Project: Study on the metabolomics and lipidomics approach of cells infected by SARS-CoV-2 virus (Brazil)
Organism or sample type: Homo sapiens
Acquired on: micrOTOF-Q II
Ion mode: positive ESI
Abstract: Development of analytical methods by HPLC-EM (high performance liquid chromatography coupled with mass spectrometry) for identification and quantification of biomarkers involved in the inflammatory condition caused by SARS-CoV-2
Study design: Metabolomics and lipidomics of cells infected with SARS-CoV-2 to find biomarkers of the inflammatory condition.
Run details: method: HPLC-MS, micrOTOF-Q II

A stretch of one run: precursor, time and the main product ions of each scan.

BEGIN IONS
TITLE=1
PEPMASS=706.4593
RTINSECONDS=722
125.0117 8
184.0714 9
284.0481 6
439.2091 8
447.1067 6
495.2567 8
661.4504 10
663.4549 14
664.4603 9
687.4351 13
688.4552 17
689.4531 100
689.7539 7
690.4680 71
691.4653 16
703.5779 8
704.4772 30
706.4694 15
END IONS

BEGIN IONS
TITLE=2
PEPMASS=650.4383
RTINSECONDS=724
374.8497 16
424.3644 13
637.3098 9
648.4020 13
650.4308 100
END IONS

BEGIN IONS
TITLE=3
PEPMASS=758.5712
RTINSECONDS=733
98.9754 2
104.1036 2
125.0000 4
184.0921 2
185.0766 1
258.2519 1
281.0635 1
360.0366 1
371.3257 2
478.3441 1
496.3384 1
496.5667 1
505.1165 1
699.3493 1
747.4628 1
755.1577 1
756.4529 1
758.5662 100
END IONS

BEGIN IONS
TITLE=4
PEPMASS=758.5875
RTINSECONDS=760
98.9810 21
124.9973 100
184.0672 20
283.0267 26
357.0527 7
367.2004 26
382.2542 9
385.2845 27
496.3123 18
496.4843 23
582.8246 7
586.3940 18
648.0179 21
662.3876 15
707.4435 20
720.7448 25
END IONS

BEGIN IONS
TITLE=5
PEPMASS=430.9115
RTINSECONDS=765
158.9678 100
159.8517 13
205.1765 16
294.9225 21
295.0597 11
354.4248 9
362.9287 18
427.8849 3
429.3278 15
END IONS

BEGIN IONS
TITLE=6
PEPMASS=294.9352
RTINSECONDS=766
115.9632 17
158.8269 7
158.9617 100
173.0409 8
END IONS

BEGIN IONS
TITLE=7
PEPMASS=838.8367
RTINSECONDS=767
158.9581 17
193.0566 3
294.9373 10
295.0360 4
362.9220 16
363.0686 5
364.9246 5
376.0931 6
394.0684 3
430.9174 100
431.4668 2
431.6732 3
431.9206 23
432.9162 11
476.5539 3
566.8601 8
567.8489 3
573.4094 5
END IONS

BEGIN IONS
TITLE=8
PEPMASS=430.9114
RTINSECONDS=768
85.0330 6
144.0177 20
158.9604 100
159.0906 3
160.9956 15
227.1247 2
294.9383 21
387.2629 18
END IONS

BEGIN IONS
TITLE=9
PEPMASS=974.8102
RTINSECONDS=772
158.9608 7
159.9656 3
233.9024 4
268.2357 4
294.9268 6
361.7877 2
363.9275 3
430.5130 3
430.9121 100
431.9197 39
432.4480 2
432.9131 11
441.1421 2
566.8857 6
567.9348 3
702.8414 14
703.8502 3
704.8608 4
END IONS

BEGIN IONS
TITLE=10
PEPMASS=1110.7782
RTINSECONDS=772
158.9606 9
294.9328 5
362.9245 3
430.6803 1
430.9121 100
431.9174 7
432.9183 2
566.8862 27
568.9215 1
702.8606 29
703.8664 5
704.8999 1
838.8317 49
839.0914 1
839.8322 9
856.7830 1
974.8001 3
975.8027 1
END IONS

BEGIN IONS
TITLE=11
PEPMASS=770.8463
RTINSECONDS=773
90.9729 3
158.9796 1
187.2136 2
231.8475 2
294.9539 3
362.9225 100
363.2841 2
363.9297 13
364.9205 1
366.8280 1
430.9132 14
467.7014 1
498.9021 3
566.8922 1
END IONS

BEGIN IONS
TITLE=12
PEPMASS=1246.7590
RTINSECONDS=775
158.9639 14
294.9347 6
430.7218 1
430.9139 100
431.9154 4
432.9235 1
448.9019 2
566.8835 3
702.8676 28
703.8651 3
833.3099 2
838.8386 24
839.8806 1
974.8086 54
975.8193 6
976.8079 2
1040.1041 1
1110.7794 9
END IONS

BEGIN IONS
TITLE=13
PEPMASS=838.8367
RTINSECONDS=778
158.9638 4
159.9572 2
271.9829 1
294.9433 4
295.9688 2
422.2361 1
430.9102 100
431.4922 1
431.7624 2
431.9171 30
432.9145 12
566.8647 4
567.8853 2
838.8254 2
END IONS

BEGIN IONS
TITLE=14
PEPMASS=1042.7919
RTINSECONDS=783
158.9684 7
362.9248 100
363.9355 11
430.9133 35
498.9006 27
566.8682 5
571.2963 3
634.4007 3
634.8702 17
635.8694 4
703.8777 3
770.8518 22
771.0753 5
771.8672 11
772.8459 6
838.8321 5
906.8184 3
909.9454 4
END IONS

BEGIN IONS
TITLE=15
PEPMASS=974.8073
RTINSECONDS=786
158.1756 2
158.9605 6
160.0347 3
294.9272 3
362.9211 2
430.9116 100
431.7029 2
431.9140 23
432.9335 4
448.9127 2
566.8813 11
567.1053 2
567.8679 2
669.7770 2
702.8736 5
703.8795 8
838.8213 4
839.8180 2
END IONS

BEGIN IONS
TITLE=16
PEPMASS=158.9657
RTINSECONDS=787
56.5060 100
END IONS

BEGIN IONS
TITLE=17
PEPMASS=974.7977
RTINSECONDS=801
158.9803 1
294.9242 2
362.6746 1
362.9192 2
430.9125 100
431.4424 1
431.9221 17
432.9181 10
502.9094 1
566.8833 6
567.8867 4
578.6938 2
702.8613 7
703.1344 1
703.8642 2
704.8525 2
838.8289 2
839.8625 1
END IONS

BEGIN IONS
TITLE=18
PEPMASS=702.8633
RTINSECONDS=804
158.9635 13
294.9378 13
336.9076 1
430.9143 100
431.9128 7
432.9149 1
END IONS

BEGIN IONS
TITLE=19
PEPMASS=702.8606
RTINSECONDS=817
158.9648 11
294.9397 12
362.9387 1
430.9130 100
431.4447 1
431.9202 9
432.9213 1
END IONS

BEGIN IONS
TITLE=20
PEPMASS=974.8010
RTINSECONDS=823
158.9634 5
216.1910 2
289.8780 1
294.9348 2
430.9171 100
431.4714 3
431.9161 15
432.9134 5
447.2731 2
497.8127 1
566.8820 3
567.8666 2
702.8679 12
703.0832 1
703.9032 2
704.8787 1
838.8195 2
839.8270 2
END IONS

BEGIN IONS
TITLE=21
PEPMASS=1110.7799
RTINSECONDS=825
158.9643 10
294.9318 4
430.9127 100
431.9160 6
566.8912 35
567.8942 3
702.8671 26
703.8756 4
838.8356 48
839.8535 6
840.8435 3
974.8121 5
975.7921 1
END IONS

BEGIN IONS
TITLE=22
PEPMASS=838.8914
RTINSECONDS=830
158.9594 6
179.8033 1
294.9511 2
296.9685 2
430.9115 100
431.2442 1
431.9120 45
432.0871 2
432.4731 1
432.9223 17
433.9120 1
448.9395 3
473.0141 2
566.9099 2
567.8939 3
657.7938 1
702.8752 1
797.2568 2
END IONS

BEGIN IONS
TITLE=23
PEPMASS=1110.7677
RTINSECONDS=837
158.9665 10
294.9368 2
362.9272 2
430.9136 100
431.9159 7
432.9226 3
448.9167 2
566.8897 30
567.8850 3
702.8618 32
703.8729 3
838.8371 48
839.8380 6
840.8317 2
974.8136 5
975.8138 2
END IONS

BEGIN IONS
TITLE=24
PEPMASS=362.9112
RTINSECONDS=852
98.0882 47
158.9787 100
262.3025 30
291.9179 13
294.9602 40
301.1817 22
344.1811 20
352.2560 33
END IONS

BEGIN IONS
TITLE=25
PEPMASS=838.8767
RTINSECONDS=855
99.8806 1
158.9596 6
160.9648 2
256.1483 1
294.9410 4
295.9239 1
296.0519 1
430.2607 1
430.4401 1
430.9149 100
431.2001 2
431.3970 1
431.7799 1
431.9192 27
432.9156 11
448.9231 2
566.8705 1
567.8755 2
END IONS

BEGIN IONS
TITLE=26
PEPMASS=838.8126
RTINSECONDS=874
87.0878 1
158.9643 4
294.9397 1
430.9143 100
431.9108 34
432.9137 11
433.9352 2
449.9316 2
471.9195 1
566.8893 6
567.8843 2
END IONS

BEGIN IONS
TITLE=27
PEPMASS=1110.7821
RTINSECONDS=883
158.9639 10
294.9343 5
430.9122 100
431.9124 5
432.9100 2
566.8839 29
567.8875 3
702.8596 25
703.8597 3
704.8665 1
838.8369 41
839.8427 5
840.8386 1
974.8029 6
END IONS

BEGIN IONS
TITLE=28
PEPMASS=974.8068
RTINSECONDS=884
110.0214 1
158.9562 3
294.9345 2
366.9362 2
430.9142 100
431.9205 30
432.9175 15
433.9065 2
566.9078 6
567.9009 2
568.8916 2
568.9981 2
668.1880 2
702.8679 7
703.8894 3
704.8577 4
838.8618 4
840.0541 1
END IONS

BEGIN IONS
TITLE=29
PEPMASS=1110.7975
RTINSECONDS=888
158.9655 8
294.9380 5
430.9117 100
431.9165 9
432.9320 1
566.8893 26
567.8936 3
702.8625 24
703.8701 3
838.8408 47
839.0623 2
839.8279 6
840.8566 2
974.8088 3
975.8406 1
1110.7924 2
END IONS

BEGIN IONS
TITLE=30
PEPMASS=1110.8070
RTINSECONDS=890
158.9628 6
294.9414 4
430.7495 1
430.9113 100
431.9156 7
432.9119 1
566.8876 30
567.2408 1
567.8811 3
702.8625 28
703.8658 4
704.8470 1
838.8328 47
839.8441 7
840.8500 2
974.8161 4
976.7990 1
1110.8002 1
END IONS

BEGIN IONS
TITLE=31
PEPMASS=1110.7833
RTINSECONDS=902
158.9619 21
294.9372 19
295.9417 1
362.9246 27
430.9138 100
431.9199 6
432.9131 2
498.9051 4
566.8862 40
567.8918 5
634.8795 11
702.8646 31
703.8711 4
770.8573 3
838.8350 60
839.8472 7
906.8358 5
974.8069 8
END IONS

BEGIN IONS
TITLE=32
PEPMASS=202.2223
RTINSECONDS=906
86.0905 11
100.1058 100
101.1136 3
106.0612 17
142.0878 6
142.1620 91
143.1585 28
143.9868 2
184.2101 23
END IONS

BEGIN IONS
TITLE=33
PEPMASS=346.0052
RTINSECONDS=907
99.0891 12
99.9532 5
101.9632 7
102.9654 7
112.1036 20
113.1065 17
123.0433 8
129.9717 11
221.1125 7
256.7268 5
258.0186 11
280.8983 7
302.0193 100
303.0295 6
304.0431 5
312.2350 3
316.1458 5
344.2196 10
END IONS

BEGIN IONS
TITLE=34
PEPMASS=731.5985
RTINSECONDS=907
98.9757 5
105.1027 4
124.9934 17
184.0817 11
294.9264 4
339.2822 5
345.9896 5
368.9789 4
392.2946 6
420.8957 4
448.8471 4
457.9430 5
595.9330 4
688.9753 6
690.9815 6
713.5963 7
714.5947 5
731.5977 100
END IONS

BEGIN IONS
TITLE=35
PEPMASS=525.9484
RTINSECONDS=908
146.0137 4
255.0251 7
273.9523 7
291.0152 4
321.9733 4
332.8990 5
333.9507 5
343.9856 13
345.7599 5
345.9853 58
387.2856 5
387.9815 10
389.9715 100
390.9641 9
397.9671 5
398.9717 4
435.0076 6
484.8207 4
END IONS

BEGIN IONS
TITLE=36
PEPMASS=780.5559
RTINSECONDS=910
95.0817 3
107.1392 2
109.0975 5
146.9802 6
184.0692 4
415.3671 2
430.8909 2
431.9162 2
441.2303 2
479.3341 3
525.2893 2
597.4925 3
598.5007 3
618.7544 2
721.4608 7
722.4826 8
758.5649 4
780.5475 100
END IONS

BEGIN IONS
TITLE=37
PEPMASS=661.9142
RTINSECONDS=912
107.0530 13
124.9942 11
251.9907 13
291.9642 24
321.9473 14
329.8221 9
345.9825 21
387.9852 16
389.9708 53
390.0823 19
431.0144 12
466.1155 14
516.8250 14
525.9540 100
526.9598 41
577.5888 11
617.9575 11
661.9081 12
END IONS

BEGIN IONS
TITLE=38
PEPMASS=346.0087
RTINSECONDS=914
97.0737 19
98.9687 11
102.9675 10
111.0735 6
112.0966 40
113.0947 7
114.9665 7
132.9825 7
144.0010 8
148.9711 11
257.2361 8
258.0135 7
259.1070 7
261.0018 8
300.0341 8
302.0210 100
303.0162 13
304.0192 7
END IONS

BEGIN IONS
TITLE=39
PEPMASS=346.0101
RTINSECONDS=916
83.9563 14
97.0721 53
98.0736 11
99.0945 33
100.9657 18
111.0822 45
112.0963 100
113.0979 23
115.9748 10
132.9798 12
145.9774 24
146.9463 10
171.0184 9
258.0317 72
284.0333 14
302.0173 76
303.0181 11
320.8188 10
END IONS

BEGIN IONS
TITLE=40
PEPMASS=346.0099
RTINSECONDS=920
96.0725 9
96.9630 7
97.0705 37
97.9687 14
99.0966 8
101.9583 11
111.0907 10
112.0975 58
113.1002 9
113.9645 9
116.9838 10
130.9561 6
144.0464 10
258.0139 6
258.0841 8
259.0359 6
302.0190 100
307.2236 8
END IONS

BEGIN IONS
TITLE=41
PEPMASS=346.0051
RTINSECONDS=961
84.9719 14
96.0650 13
97.0788 20
99.0844 16
99.9842 15
110.9746 13
111.0914 16
112.0932 51
114.9255 12
156.1114 14
186.0432 18
260.9991 15
271.8539 12
278.8318 15
278.9464 19
302.0124 100
344.0589 14
346.0055 18
END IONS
